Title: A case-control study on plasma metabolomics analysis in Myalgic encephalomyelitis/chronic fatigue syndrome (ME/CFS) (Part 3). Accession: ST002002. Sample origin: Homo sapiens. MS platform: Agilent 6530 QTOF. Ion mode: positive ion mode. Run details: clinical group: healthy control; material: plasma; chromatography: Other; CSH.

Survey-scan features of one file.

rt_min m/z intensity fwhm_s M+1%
11.27 925.760 3.2e3 6 -
11.28 1001.929 1.0e4 8 -
11.28 300.145 4.9e3 12 -
11.28 707.665 2.7e3 6 52
11.29 265.144 2.7e3 7 -
11.30 1014.940 8.2e3 9 81
11.30 187.059 7.2e3 30 -
11.30 136.064 3.3e3 6 -
11.30 200.072 2.9e3 9 -
11.30 560.951 2.8e3 15 -
11.32 269.245 2.4e3 5 -
11.32 956.861 5.4e3 12 -
11.32 188.054 4.9e3 13 -
11.32 982.873 2.8e3 6 -
11.32 1026.938 2.7e3 10 82
11.32 1040.951 2.3e3 8 57
11.33 252.227 3.6e3 8 -
11.33 199.175 3.2e3 10 -
11.33 414.276 2.3e3 4 -
11.34 370.355 5.6e3 7 -
11.37 750.696 6.3e3 9 42
11.37 749.693 6.1e3 6 -
11.37 765.726 4.4e3 6 53
11.37 780.749 3.8e3 5 -
11.37 323.196 2.6e3 4 -
11.37 726.704 2.5e3 7 -
11.37 748.034 2.5e3 8 -
11.37 697.661 2.5e3 4 -
11.37 230.137 2.4e3 3 -
11.37 778.738 7.7e3 7 54
11.37 754.738 5.4e3 6 53
11.37 138.126 5.0e3 45 -
11.37 740.728 4.6e3 6 63
11.37 712.693 2.7e3 5 -
11.37 281.168 2.4e3 9 -
11.38 352.249 5.0e3 23 -
11.38 727.637 4.9e3 7 -
11.38 136.068 2.9e3 4 -
11.38 214.093 2.6e3 6 -
11.38 778.592 2.5e3 7 -
11.39 764.723 7.3e3 6 -
11.39 866.816 2.8e3 7 -
11.39 250.989 2.8e3 12 -
11.40 892.829 5.3e3 9 67
11.40 236.170 3.6e3 5 -
11.40 134.097 3.1e3 10 -
11.40 670.646 3.0e3 5 -
11.40 198.862 2.8e3 21 -
11.40 414.270 2.3e3 5 -
11.41 242.223 5.8e3 6 -
11.41 918.847 3.8e3 8 77
11.41 906.866 3.8e3 3 -
11.41 862.815 2.5e3 7 86
11.41 269.251 3.0e3 10 -
11.42 135.084 7.1e3 45 -
11.42 302.146 4.3e3 17 -
11.42 252.224 2.9e3 2 -
11.42 352.105 2.8e3 10 -
11.42 283.265 2.6e3 6 -
11.42 209.236 2.3e3 4 -
11.45 242.120 3.4e3 18 -
11.46 195.221 2.5e3 16 -
11.46 352.246 4.1e3 4 -
11.46 188.060 3.9e3 2 -
11.46 368.269 3.3e3 4 -
11.46 411.187 2.4e3 3 -
11.46 751.712 2.3e3 3 -
11.47 199.174 3.1e3 3 -
11.48 453.228 9.4e3 42 18
11.48 300.150 5.3e3 3 -
11.48 238.208 3.9e3 8 -
11.48 536.912 2.4e3 13 -
11.49 196.864 2.8e3 15 -
11.49 450.359 2.5e3 8 -
11.49 350.283 2.4e3 3 -
11.50 209.240 2.6e3 4 -
11.50 593.954 2.5e3 16 -
11.50 314.777 2.3e3 8 -
11.51 440.217 5.3e3 39 -
11.51 748.044 2.5e3 5 -
11.51 521.894 2.3e3 13 -
11.51 187.060 6.5e3 14 -
11.51 254.242 4.8e3 18 -
11.51 592.948 3.6e3 4 -
11.51 882.836 3.2e3 10 -
11.51 283.262 2.5e3 7 -
11.51 750.709 2.4e3 5 -
11.52 338.091 4.7e3 44 -
11.52 254.822 3.9e3 16 -
11.52 323.196 3.2e3 8 -
11.53 188.056 4.4e3 13 -
11.53 167.153 2.7e3 7 -
11.53 544.923 2.5e3 6 -
11.54 426.199 5.6e3 25 -
11.55 390.284 2.5e3 18 -
11.56 300.146 4.7e3 30 -
11.56 195.121 4.0e3 8 -
11.56 230.138 3.8e3 10 -
11.56 960.873 2.9e3 3 -
11.56 352.109 2.7e3 8 -
11.56 134.103 2.7e3 5 -
11.57 962.895 2.9e3 8 56
11.57 909.866 2.4e3 4 -
11.60 881.835 7.8e3 11 -
11.60 991.942 6.2e3 5 -
11.60 300.285 3.3e3 4 -
11.60 269.250 3.0e3 6 -
11.60 984.897 2.6e3 6 -
11.61 1016.953 6.3e3 6 -
11.61 254.825 3.1e3 4 -
11.61 159.029 2.6e3 17 -
11.61 974.910 2.4e3 7 -
11.61 949.891 2.3e3 5 -
11.61 521.889 2.3e3 8 -
11.61 435.321 4.6e3 47 -
11.61 390.279 2.6e3 4 -
11.62 254.243 3.6e3 5 -
11.62 992.946 2.5e3 4 -
11.62 911.800 2.4e3 5 -
11.62 196.862 2.3e3 9 -
11.63 990.938 8.4e3 6 -
11.63 1002.939 7.9e3 7 87
11.63 950.908 6.1e3 11 84
11.63 964.922 5.4e3 11 72
11.63 242.224 5.2e3 13 -
11.63 236.167 4.7e3 20 -
11.63 456.455 4.1e3 5 -
11.63 1017.959 4.1e3 7 43
11.63 194.118 3.7e3 33 -
11.63 592.949 3.7e3 4 -
11.63 1042.973 3.0e3 8 -
11.63 436.335 2.8e3 5 -
11.63 258.100 2.7e3 14 -
11.63 471.469 2.4e3 4 -
11.64 470.471 4.1e3 5 -
11.64 372.738 2.6e3 2 -
11.65 1028.955 4.3e3 6 -
11.65 356.349 3.9e3 6 -
11.66 196.864 3.2e3 7 -
11.66 1043.976 2.6e3 5 -
11.67 302.148 4.5e3 9 -
11.67 1029.958 3.8e3 6 45
11.67 323.191 2.8e3 4 -
11.67 140.126 2.5e3 4 -
11.68 984.890 4.3e3 7 94
11.68 766.579 2.4e3 10 -
11.68 579.292 2.3e3 3 -
11.69 205.185 3.5e3 3 -
11.69 946.882 2.3e3 3 -
11.70 381.283 6.6e3 19 -
11.70 300.287 4.3e3 39 34
11.70 566.950 3.5e3 3 -
11.70 136.066 2.8e3 4 -
11.70 924.012 2.8e3 14 -
11.71 732.659 5.2e3 7 -
11.71 134.099 3.5e3 13 -
11.71 257.226 3.3e3 7 -
11.71 273.256 2.5e3 2 -
11.71 165.113 3.5e3 11 -
11.71 1080.021 3.1e3 6 -
11.71 506.422 2.9e3 12 -
11.72 386.375 5.5e3 6 -
11.72 368.268 5.4e3 6 -
11.72 494.411 3.0e3 6 -
11.72 203.176 2.9e3 6 -
11.72 356.345 2.8e3 3 -
11.72 353.251 2.7e3 8 -
11.72 230.141 2.4e3 9 -
11.73 737.694 5.3e3 5 -
11.73 178.123 3.1e3 5 -
11.73 285.259 2.9e3 8 -
11.73 271.236 2.6e3 6 -
11.74 738.704 5.4e3 6 36
11.74 905.524 4.1e3 5 52
11.74 175.147 3.6e3 4 -
11.74 1432.359 3.4e3 7 -
11.74 506.414 2.9e3 4 -
11.74 383.333 2.6e3 3 -
11.75 745.626 7.6e3 9 59
11.75 243.210 7.2e3 6 -
11.75 242.120 4.9e3 16 -
11.75 313.288 4.2e3 7 -
11.75 161.132 4.0e3 6 -
11.75 219.208 3.8e3 7 -
11.75 664.458 3.3e3 7 -
11.75 1494.270 3.3e3 5 108
11.75 259.241 3.0e3 5 -
11.75 261.147 2.4e3 7 -
11.75 147.117 2.4e3 7 -
11.76 233.225 2.5e3 6 -
11.76 338.230 2.4e3 11 -
11.76 903.526 4.0e3 4 -
11.76 465.375 3.2e3 18 -
11.76 864.836 2.5e3 5 -
11.77 352.247 9.2e3 58 -
11.77 663.453 5.8e3 16 -
11.77 894.844 3.1e3 11 -
11.78 946.877 3.9e3 7 60
11.78 178.120 2.7e3 5 -
11.78 414.275 2.4e3 2 -
